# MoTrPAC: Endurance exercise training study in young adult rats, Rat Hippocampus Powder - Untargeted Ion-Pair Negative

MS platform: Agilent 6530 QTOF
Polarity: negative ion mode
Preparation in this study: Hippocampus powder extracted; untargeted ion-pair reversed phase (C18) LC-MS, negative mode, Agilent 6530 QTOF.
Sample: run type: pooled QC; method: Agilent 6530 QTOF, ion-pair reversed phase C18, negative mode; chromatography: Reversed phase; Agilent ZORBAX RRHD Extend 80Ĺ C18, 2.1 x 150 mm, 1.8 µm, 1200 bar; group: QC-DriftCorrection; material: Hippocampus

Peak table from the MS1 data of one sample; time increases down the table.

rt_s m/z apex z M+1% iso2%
644 869.130 1.4e3 1 78 -
646 621.037 2.2e3 1 36 -
648 638.030 3.2e3 1 19 -
648 729.059 2.1e3 - - -
648 751.041 1.3e3 - - -
648 1127.203 1.1e3 1 61 -
649 707.078 4.0e3 1 42 -
649 1028.146 2.9e3 1 45 -
649 1006.165 2.8e3 1 40 -
649 1050.128 2.0e3 1 40 -
649 342.044 1.7e3 - - -
649 1072.110 1.5e3 1 45 -
649 432.128 1.3e3 - - -
649 1094.093 1.2e3 - - -
649 667.125 1.1e3 - - -
650 302.052 3.5e3 - - -
650 896.328 1.2e3 - - -
650 901.954 1.1e3 - - -
650 1170.110 1.0e3 - - -
651 1192.090 3.7e3 1 36 -
651 914.984 2.0e3 1 25 -
651 755.074 1.5e3 1 34 -
651 908.965 1.4e3 - - -
651 882.975 1.4e3 - - -
651 744.083 1.2e3 - - -
651 427.023 1.1e3 - - -
651 865.012 1.0e3 - - -
652 893.003 3.3e3 1 30 -
652 587.979 1.2e3 - - -
652 558.899 1.2e3 - - -
652 621.923 1.2e3 - - -
652 961.098 1.0e3 - - -
653 1012.984 4.0e3 1 33 13
653 739.202 1.1e3 - - -
653 936.966 1.0e3 - - -
653 631.955 9.9e2 - - -
654 1056.947 2.8e3 1 31 -
654 549.953 1.8e3 1 19 -
654 634.930 1.6e3 - - -
654 1078.928 1.6e3 - - -
654 719.908 1.1e3 - - -
655 612.947 2.8e3 - - -
658 768.184 1.4e3 1 59 -
658 674.028 1.2e3 1 52 -
663 663.048 1.0e3 - - -
672 459.194 1.6e3 - - -
672 130.993 1.5e3 - - -
672 131.945 1.5e3 - - -
673 178.978 2.8e3 - - -
673 395.148 1.2e3 - - -
674 194.989 3.3e3 - - -
674 84.991 2.6e3 - - -
674 241.010 1.9e3 - - -
674 112.986 1.7e3 - - -
674 377.190 1.7e3 - - -
674 945.133 9.8e2 - - -
675 1146.068 3.5e3 1 32 24
676 1082.168 2.5e3 2 77 -
676 1131.103 1.3e3 - - -
676 1149.076 1.1e3 - - -
676 1153.085 9.9e2 - - -
677 1127.094 2.4e3 1 35 46
677 838.128 1.9e3 1 35 -
678 1093.661 1.4e3 1 28 -
679 1109.125 1.3e3 1 69 35
681 1084.295 9.8e2 - - -
682 999.320 2.0e3 1 42 -
682 892.074 1.5e3 1 28 -
682 886.063 1.2e3 - - -
682 1015.005 1.0e3 1 59 -
683 908.044 1.3e3 - - -
683 1106.277 1.3e3 1 37 -
683 722.340 1.1e3 - - -
686 100.934 1.6e3 - - -
687 395.150 1.1e3 - - -
687 161.913 9.8e2 - - -
689 830.100 3.2e3 1 35 -
690 913.910 1.4e3 2 59 -
691 366.265 2.7e3 - - -
691 852.085 1.1e3 - - -
692 372.214 2.7e3 1 33 -
692 399.324 2.0e3 - - -
692 910.149 1.5e3 1 24 -
693 402.300 1.9e3 1 38 -
693 231.943 1.5e3 - - -
693 612.252 1.4e3 - - -
694 402.296 2.1e3 1 35 -
695 115.921 2.2e3 - - -
695 339.302 1.1e3 - - -
696 132.924 2.5e3 - - -
697 226.995 1.5e3 - - -
697 116.928 1.2e3 - - -
697 882.079 9.9e2 - - -
698 1033.990 2.4e3 - - -
699 477.185 2.7e3 - - -
699 168.989 2.5e3 - - -
702 950.510 1.2e3 - - -
705 201.022 1.4e3 - - -
705 825.297 1.2e3 - - -
708 259.002 1.3e3 - - -
710 357.312 1.6e3 - - -
712 180.990 2.1e3 - - -
712 485.335 9.9e2 - - -
715 339.302 3.5e3 1 34 -
717 244.986 2.3e3 - - -
719 1081.720 1.8e3 - - -
720 343.260 1.0e3 - - -
721 741.810 2.4e3 - - -
721 401.899 1.7e3 - - -
721 276.992 1.3e3 - - -
722 826.787 2.2e3 - - -
724 1166.697 1.6e3 - - -
725 656.832 1.7e3 - - -
725 571.854 1.5e3 - - -
726 911.764 1.9e3 - - -
726 316.922 1.9e3 - - -
726 486.877 1.3e3 - - -
728 432.271 2.7e3 1 18 -
728 1185.311 1.3e3 - - -
729 1141.341 3.2e3 1 72 41
729 1163.323 2.1e3 1 50 28
729 996.741 1.9e3 - - -
732 551.034 1.6e3 - - -
732 387.027 1.2e3 - - -
733 554.008 1.5e3 - - -
734 595.995 1.4e3 - - -
734 671.980 1.1e3 - - -
735 427.355 1.4e3 - - -
735 100.934 1.3e3 - - -
735 711.994 9.8e2 - - -
736 1062.018 3.5e3 1 36 -
736 587.005 2.1e3 1 30 -
736 965.999 2.1e3 - - -
736 1051.946 2.1e3 - - -
736 547.991 1.7e3 - - -
736 119.036 1.7e3 - - -
736 430.329 1.5e3 1 39 -
736 751.011 1.1e3 - - -
736 550.964 9.9e2 - - -
737 463.013 3.9e3 1 17 -
737 627.019 1.6e3 - - -
737 389.241 1.6e3 - - -
737 507.977 1.5e3 - - -
737 629.994 1.4e3 - - -
737 669.008 1.3e3 - - -
737 422.998 1.3e3 - - -
737 381.010 1.2e3 - - -
738 583.961 1.3e3 - - -
738 665.965 1.2e3 - - -
738 623.977 1.2e3 - - -
738 545.017 2.1e3 - - -
738 621.005 1.4e3 - - -
738 541.975 1.4e3 - - -
738 276.992 1.1e3 - - -
738 501.961 1.1e3 - - -
738 299.005 1.1e3 - - -
738 703.010 1.1e3 - - -
738 498.984 1.0e3 - - -
739 395.881 1.5e3 - - -
739 662.991 1.2e3 - - -
739 580.988 1.2e3 - - -
739 709.021 1.2e3 - - -
739 456.995 1.1e3 - - -
739 374.994 1.0e3 - - -
740 465.988 1.8e3 - - -
740 310.905 1.1e3 - - -
740 744.990 9.8e2 - - -
741 538.999 1.6e3 - - -
741 505.001 1.6e3 - - -
743 225.927 2.4e3 - - -
744 940.004 9.9e2 - - -
746 911.473 1.3e3 - - -
747 565.840 1.0e3 - - -
748 414.262 2.2e3 - - -
752 294.982 1.6e3 - - -
753 820.766 1.1e3 - - -
757 990.721 1.2e3 - - -
758 545.023 9.7e2 - - -
761 703.034 1.0e3 - - -
765 623.040 1.0e3 - - -
765 675.040 1.0e3 - - -
765 645.015 1.0e3 - - -
767 641.035 1.1e3 - - -
767 591.039 1.0e3 - - -
767 593.023 9.7e2 - - -
768 655.037 1.1e3 - - -
768 399.324 1.0e3 - - -
768 377.189 1.0e3 - - -
769 669.039 1.2e3 - - -
769 725.035 1.1e3 - - -
770 687.030 1.0e3 - - -
771 425.339 1.2e3 - - -
771 595.999 1.1e3 - - -
771 717.039 1.1e3 - - -
771 757.032 9.6e2 - - -
772 677.029 1.4e3 - - -
772 665.037 1.1e3 - - -
772 691.043 1.1e3 - - -
773 627.027 1.5e3 - - -
773 657.038 1.3e3 - - -
773 505.008 1.2e3 - - -
773 733.041 1.1e3 - - -
774 803.040 1.0e3 - - -
774 607.040 9.7e2 - - -
775 469.029 1.7e3 - - -
775 561.036 1.3e3 - - -
775 723.040 1.2e3 - - -
775 593.030 1.2e3 - - -
775 759.030 1.2e3 - - -
775 761.032 1.1e3 - - -
775 545.021 1.0e3 - - -
776 713.042 1.5e3 - - -
776 651.051 1.3e3 - - -
776 569.025 1.2e3 - - -
776 735.029 1.2e3 - - -
777 112.986 1.4e3 - - -
777 595.032 1.2e3 - - -
778 559.032 1.1e3 - - -
778 855.033 1.0e3 - - -
779 555.355 1.1e3 - - -
779 793.051 1.1e3 - - -
779 777.044 1.1e3 - - -
779 547.030 1.0e3 - - -
780 657.031 1.7e3 - - -
780 675.037 1.6e3 - - -
780 633.031 1.5e3 - - -
780 621.032 1.4e3 - - -
780 721.027 1.1e3 - - -
781 558.328 2.3e3 1 33 -
781 717.046 1.6e3 - - -
781 645.031 1.4e3 - - -
781 587.027 1.2e3 - - -
781 585.042 9.7e2 - - -
782 428.275 1.6e3 - - -
782 611.032 1.6e3 - - -
782 709.031 1.5e3 - - -
782 695.034 1.4e3 - - -
782 747.046 1.3e3 - - -
782 787.048 1.2e3 - - -
782 591.042 1.1e3 - - -
782 631.039 1.0e3 - - -
782 829.043 1.0e3 - - -
782 869.049 9.9e2 - - -
783 753.039 1.4e3 - - -
783 767.043 1.2e3 - - -
783 923.052 9.9e2 - - -
784 769.037 1.2e3 1 69 -
784 737.053 1.2e3 - - -
784 581.027 1.1e3 - - -
784 696.027 9.8e2 - - -
785 635.043 1.4e3 - - -
785 741.040 1.3e3 - - -
785 593.020 1.1e3 - - -
785 625.026 1.1e3 - - -
786 677.041 1.6e3 - - -
786 851.053 1.6e3 1 35 -
786 745.036 1.4e3 - - -
786 605.027 1.3e3 - - -
786 861.050 1.2e3 - - -
786 725.042 1.2e3 1 70 -
786 385.269 1.0e3 - - -
787 663.039 1.5e3 - - -
787 708.044 1.3e3 - - -
787 805.031 1.2e3 - - -
787 687.038 1.1e3 - - -
787 893.042 1.1e3 - - -
787 511.025 1.1e3 - - -
787 905.036 1.0e3 - - -
788 595.045 1.4e3 - - -
788 693.046 1.3e3 - - -
788 625.038 1.3e3 - - -
788 557.038 1.1e3 - - -
789 356.171 3.3e3 - - -
789 378.153 2.8e3 - - -
789 691.035 1.8e3 - - -
789 627.034 1.6e3 - - -
789 709.042 1.5e3 - - -
789 841.044 1.3e3 - - -
789 589.032 1.3e3 - - -
789 603.030 1.2e3 - - -
789 460.156 1.1e3 - - -
790 709.034 2.0e3 - - -
790 641.036 1.6e3 - - -
790 765.048 1.6e3 - - -
790 743.046 1.6e3 - - -
790 457.183 1.4e3 - - -
790 611.038 1.4e3 - - -
790 463.130 1.3e3 - - -
790 877.055 1.2e3 - - -
790 855.048 1.1e3 - - -
790 579.025 1.1e3 - - -
791 701.042 1.6e3 - - -
791 293.177 1.5e3 - - -
791 583.030 1.4e3 - - -
791 607.028 1.2e3 - - -
791 547.036 1.0e3 - - -
792 881.040 1.6e3 - - -
792 613.029 1.5e3 - - -
792 722.027 1.1e3 - - -
792 708.055 1.1e3 - - -
792 543.030 9.9e2 - - -
792 939.046 9.7e2 - - -
793 623.034 1.2e3 - - -
793 685.042 1.2e3 - - -
793 863.053 1.0e3 - - -
793 690.044 1.0e3 - - -
794 601.033 1.8e3 - - -
794 691.046 1.8e3 - - -
794 867.046 1.5e3 - - -
794 799.041 1.5e3 - - -
794 731.048 1.3e3 - - -
794 951.048 1.3e3 - - -
794 863.039 1.2e3 - - -
794 923.049 1.2e3 - - -
794 744.046 1.2e3 - - -
794 714.024 9.6e2 - - -
795 619.034 2.0e3 - - -
795 833.052 1.9e3 - - -
795 659.039 1.8e3 - - -
795 821.048 1.6e3 - - -
795 671.037 1.6e3 - - -
795 682.038 1.3e3 - - -
795 569.021 1.2e3 - - -
795 115.922 1.0e3 - - -
796 725.050 1.8e3 - - -
796 587.023 1.6e3 - - -
796 657.045 1.6e3 - - -
796 913.057 1.3e3 - - -
796 672.042 1.3e3 - - -
796 883.044 1.3e3 - - -
796 591.031 1.2e3 - - -
796 963.051 1.0e3 - - -
796 750.049 9.9e2 - - -
797 869.055 1.8e3 - - -
797 651.038 1.8e3 - - -
797 853.045 1.5e3 - - -
797 573.027 1.3e3 - - -
797 915.055 1.2e3 - - -
797 889.043 1.1e3 - - -
797 802.044 1.1e3 - - -
797 911.060 1.0e3 - - -
798 687.044 1.7e3 - - -
798 472.004 1.7e3 - - -
798 737.040 1.6e3 - - -
798 899.042 1.5e3 - - -
798 597.032 1.5e3 - - -
798 615.030 1.4e3 - - -
798 919.051 1.3e3 - - -
798 611.047 1.2e3 - - -
798 718.052 1.1e3 - - -
798 567.025 1.1e3 - - -
799 767.044 2.2e3 1 54 -
799 777.044 1.9e3 - - -
799 551.033 1.8e3 - - -
799 813.037 1.7e3 - - -
799 686.031 1.2e3 - - -
799 631.033 1.2e3 - - -
799 505.010 9.8e2 - - -
800 661.037 2.0e3 - - -
800 725.037 1.9e3 1 49 -
800 712.044 1.2e3 - - -
800 567.014 1.2e3 - - -
800 940.021 1.1e3 - - -
800 628.036 1.0e3 - - -
800 830.061 9.9e2 - - -
801 633.035 2.0e3 1 56 -
801 593.024 1.8e3 - - -
801 599.024 1.8e3 - - -
801 903.052 1.3e3 - - -
801 554.009 1.2e3 - - -
802 633.041 2.2e3 1 51 -
802 705.037 2.1e3 - - -
802 787.054 1.9e3 - - -
802 681.039 1.9e3 - - -
802 783.050 1.6e3 - - -
802 655.041 1.6e3 - - -
802 799.053 1.6e3 - - -
802 629.027 1.6e3 - - -
802 583.029 1.5e3 - - -
802 511.017 1.5e3 - - -
802 720.040 1.4e3 - - -
802 636.018 1.3e3 - - -
802 985.007 1.2e3 - - -
803 693.040 2.1e3 - - -
803 667.033 1.7e3 - - -
803 897.043 1.7e3 - - -
803 827.046 1.6e3 - - -
803 893.057 1.5e3 - - -
803 613.034 1.4e3 - - -
803 696.041 1.4e3 - - -
803 607.038 1.4e3 - - -
803 854.042 1.3e3 - - -
803 929.049 1.3e3 - - -
803 605.035 1.3e3 - - -
803 748.049 1.2e3 - - -
803 674.048 1.1e3 - - -
803 614.026 1.1e3 - - -
803 571.027 1.1e3 - - -
803 620.032 1.0e3 - - -
803 547.025 1.0e3 - - -
